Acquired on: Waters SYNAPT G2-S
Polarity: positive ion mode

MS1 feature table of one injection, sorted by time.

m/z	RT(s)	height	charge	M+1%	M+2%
245.894	308	7.9e2	-	-	-
192.948	308	5.9e2	-	-	-
214.917	308	5.3e2	-	-	-
124.956	308	4.2e2	-	-	-
349.090	308	3.6e2	-	-	-
285.880	308	2.9e2	-	-	-
177.958	308	2.4e2	-	-	-
130.065	308	2.3e2	-	-	-
130.966	313	8.3e2	-	-	-
307.860	313	4.3e2	-	-	-
269.910	313	3.8e2	-	-	-
196.914	313	3.8e2	-	-	-
279.864	313	3.2e2	-	-	-
166.958	313	2.8e2	-	-	-
117.935	317	1.1e3	-	-	-
208.943	317	1.0e3	-	-	-
305.183	317	8.4e2	-	-	-
370.223	317	7.4e2	-	-	-
250.899	317	6.9e2	-	-	-
263.090	317	4.1e2	-	-	-
282.220	317	4.0e2	-	-	-
179.063	317	3.4e2	-	-	-
325.054	317	3.1e2	-	-	-
245.083	317	2.8e2	-	-	-
250.956	317	2.1e2	-	-	-
299.200	320	1.7e3	-	-	-
195.065	320	1.6e3	-	-	-
233.078	320	1.2e3	-	-	-
158.961	320	1.1e3	-	-	-
209.927	320	6.4e2	-	-	-
184.884	320	4.5e2	-	-	-
309.935	320	3.6e2	-	-	-
101.940	320	3.5e2	-	-	-
135.992	320	3.3e2	-	-	-
175.148	320	2.8e2	-	-	-
429.171	325	1.6e3	-	-	-
297.167	325	1.3e3	-	-	-
149.023	325	1.1e3	-	-	-
223.907	325	9.1e2	-	-	-
220.111	325	3.5e2	-	-	-
167.917	328	1.1e3	-	-	-
112.956	328	8.9e2	-	-	-
421.107	328	4.8e2	-	-	-
149.907	328	2.1e2	-	-	-
253.141	333	1.8e3	-	-	-
299.126	333	1.3e3	-	-	-
316.211	333	6.3e2	-	-	-
117.959	333	4.3e2	-	-	-
331.207	333	3.6e2	-	-	-
215.106	333	2.9e2	-	-	-
115.054	336	1.8e3	-	-	-
205.121	336	1.4e3	-	-	-
133.064	336	1.3e3	-	-	-
208.942	336	7.7e2	-	-	-
207.110	336	5.3e2	-	-	-
215.125	336	4.0e2	-	-	-
111.968	341	2.4e2	-	-	-
141.958	344	1.2e3	-	-	-
171.149	344	8.2e2	-	-	-
222.958	344	2.4e2	-	-	-
203.143	353	1.8e3	-	-	-
203.106	353	1.8e3	-	-	-
221.116	353	1.6e3	-	-	-
125.096	353	1.5e3	-	-	-
209.116	353	1.1e3	-	-	-
179.068	353	9.0e2	-	-	-
167.071	353	7.2e2	-	-	-
163.111	353	6.4e2	-	-	-
361.145	353	5.8e2	-	-	-
383.133	353	5.3e2	-	-	-
363.102	356	1.6e3	-	-	-
117.070	356	1.3e3	-	-	-
203.070	356	1.3e3	-	-	-
369.151	356	1.3e3	-	-	-
467.186	361	1.9e3	-	-	-
205.086	361	1.0e3	-	-	-
236.167	361	9.9e2	-	-	-
337.161	361	4.5e2	-	-	-
137.096	365	1.7e3	-	-	-
245.117	365	1.4e3	-	-	-
213.092	365	7.8e2	-	-	-
423.158	365	7.4e2	-	-	-
427.155	369	1.8e3	-	-	-
118.065	369	1.7e3	-	-	-
311.146	369	1.3e3	-	-	-
596.188	369	1.3e3	-	-	-
471.218	369	1.3e3	-	-	-
121.065	369	1.1e3	-	-	-
239.163	369	1.1e3	-	-	-
345.206	369	1.0e3	-	-	-
219.101	369	8.1e2	-	-	-
265.106	369	7.9e2	-	-	-
301.106	369	6.8e2	-	-	-
263.127	373	1.9e3	-	-	-
129.068	373	1.7e3	-	-	-
161.059	373	9.5e2	-	-	-
291.156	373	8.3e2	-	-	-
163.075	373	6.6e2	-	-	-
233.153	377	1.1e3	-	-	-
169.101	377	1.0e3	-	-	-
139.111	377	9.3e2	-	-	-
145.101	381	1.9e3	-	-	-
232.996	381	1.5e3	-	-	-
109.101	381	1.4e3	-	-	-
251.178	381	1.2e3	-	-	-
173.096	381	8.5e2	-	-	-
243.137	381	8.2e2	-	-	-
414.267	381	7.2e2	-	-	-
171.117	385	1.8e3	-	-	-
128.062	385	1.8e3	-	-	-
213.163	385	1.7e3	-	-	-
115.054	385	1.6e3	-	-	-
165.070	385	1.5e3	-	-	-
143.086	385	1.5e3	-	-	-
147.044	385	1.5e3	-	-	-
211.148	385	1.5e3	-	-	-
155.086	385	1.4e3	-	-	-
283.151	385	1.4e3	-	-	-
189.127	385	1.3e3	-	-	-
157.101	385	1.3e3	-	-	-
461.176	385	1.3e3	-	-	-
297.181	385	1.1e3	-	-	-
185.132	385	1.1e3	-	-	-
225.164	385	9.6e2	-	-	-
217.158	390	1.7e3	-	-	-
135.080	390	1.6e3	-	-	-
305.172	390	1.3e3	-	-	-
142.966	390	9.3e2	-	-	-
177.054	390	8.4e2	-	-	-
305.184	390	7.3e2	-	-	-
114.066	390	6.5e2	-	-	-
152.062	393	1.6e3	-	-	-
172.976	393	1.6e3	-	-	-
229.157	393	1.2e3	-	-	-
345.165	393	1.0e3	-	-	-
249.148	393	9.0e2	-	-	-
382.257	398	1.9e3	-	-	-
177.090	398	1.4e3	-	-	-
531.216	398	1.1e3	-	-	-
245.153	402	1.6e3	-	-	-
193.122	402	1.5e3	-	-	-
553.258	402	1.1e3	-	-	-
147.116	405	1.9e3	-	-	-
221.153	405	1.6e3	-	-	-
263.162	405	1.5e3	-	-	-
149.132	405	1.5e3	-	-	-
319.152	405	1.3e3	-	-	-
175.111	405	8.9e2	-	-	-
483.216	410	1.8e3	-	-	-
173.132	410	1.5e3	-	-	-
217.031	410	1.3e3	-	-	-
247.169	410	1.2e3	-	-	-
177.127	410	1.1e3	-	-	-
175.148	410	1.0e3	-	-	-
469.202	410	8.3e2	-	-	-
323.182	410	7.7e2	-	-	-
243.210	410	6.3e2	-	-	-
363.176	410	6.2e2	-	-	-
144.991	414	1.9e3	-	-	-
491.256	414	1.1e3	-	-	-
349.198	414	1.0e3	-	-	-
195.137	414	9.8e2	-	-	-
393.222	414	9.3e2	-	-	-
391.207	414	8.0e2	-	-	-
299.197	419	1.6e3	-	-	-
215.178	422	1.9e3	-	-	-
291.155	422	1.8e3	-	-	-
223.132	422	1.4e3	-	-	-
479.221	422	1.3e3	-	-	-
301.216	427	8.0e2	-	-	-
515.299	427	6.9e2	-	-	-
377.227	427	5.9e2	-	-	-
463.190	430	1.9e3	-	-	-
325.161	430	1.6e3	-	-	-
259.170	430	1.4e3	-	-	-
331.188	430	7.0e2	-	-	-
467.223	434	1.2e3	-	-	-
533.308	434	8.9e2	-	-	-
100.510	434	5.0e2	-	-	-
470.285	439	1.9e3	-	-	-
443.223	439	1.5e3	-	-	-
185.096	439	1.2e3	-	-	-
158.154	439	1.0e3	-	-	-
471.253	439	5.2e2	-	-	-
493.234	439	3.7e2	-	-	-
343.172	442	3.5e2	-	-	-
401.228	442	3.3e2	-	-	-
236.938	442	2.9e2	-	-	-
203.179	447	1.6e3	-	-	-
271.187	447	1.4e3	-	-	-
395.165	447	1.2e3	-	-	-
140.993	447	7.6e2	-	-	-
184.885	447	5.5e2	-	-	-
240.233	447	5.1e2	-	-	-
441.184	447	2.6e2	-	-	-
158.096	447	2.4e2	-	-	-
391.209	450	1.4e3	-	-	-
181.072	450	4.3e2	-	-	-
275.158	450	3.2e2	-	-	-
110.009	450	2.7e2	-	-	-
